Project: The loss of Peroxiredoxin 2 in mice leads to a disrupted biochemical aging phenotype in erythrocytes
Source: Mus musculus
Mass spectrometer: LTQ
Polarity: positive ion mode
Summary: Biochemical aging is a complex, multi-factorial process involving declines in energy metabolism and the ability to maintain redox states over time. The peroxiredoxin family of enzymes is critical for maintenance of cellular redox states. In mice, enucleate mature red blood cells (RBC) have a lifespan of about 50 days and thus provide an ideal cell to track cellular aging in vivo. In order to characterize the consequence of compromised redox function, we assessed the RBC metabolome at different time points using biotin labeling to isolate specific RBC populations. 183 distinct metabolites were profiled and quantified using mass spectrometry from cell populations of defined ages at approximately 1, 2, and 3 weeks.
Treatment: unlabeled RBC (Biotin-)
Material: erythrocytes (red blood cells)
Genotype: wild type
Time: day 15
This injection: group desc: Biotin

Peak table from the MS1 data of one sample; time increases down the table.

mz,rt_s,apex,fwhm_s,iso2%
158.2,66,2.7e4,2,-
370.2,66,1.5e4,4,-
220.0,66,1.2e4,5,-
190.2,66,1.1e4,7,-
276.0,66,1.1e4,2,-
221.9,66,2.6e4,3,-
234.0,66,1.8e4,2,-
694.8,66,1.5e4,2,-
226.2,66,1.3e4,2,-
236.0,66,1.0e4,3,-
265.2,66,1.0e4,2,-
279.9,67,3.4e4,2,-
247.1,67,2.4e4,3,-
321.7,67,4.2e4,1,-
323.5,67,2.3e4,3,-
101.2,67,2.1e4,4,-
214.1,67,1.6e4,3,-
296.2,67,1.5e4,2,-
175.1,68,3.2e4,2,-
445.0,68,1.8e4,2,-
126.2,68,1.5e4,2,-
371.1,68,1.3e4,3,-
495.0,68,1.0e4,2,-
546.8,68,8.3e4,2,11
212.9,68,5.7e4,2,-
340.1,68,4.1e4,2,-
336.8,68,1.4e4,2,-
252.1,68,1.3e4,2,-
579.6,68,1.2e4,3,-
302.0,68,2.0e4,2,-
365.1,68,1.5e4,2,-
290.2,69,1.4e4,5,-
229.2,69,5.7e4,2,-
330.1,69,2.0e4,4,-
113.2,69,1.6e4,5,-
393.1,69,1.5e4,2,-
327.0,69,1.1e4,4,-
923.8,70,5.1e4,1,-
251.1,70,4.3e4,1,-
392.2,70,1.4e4,2,-
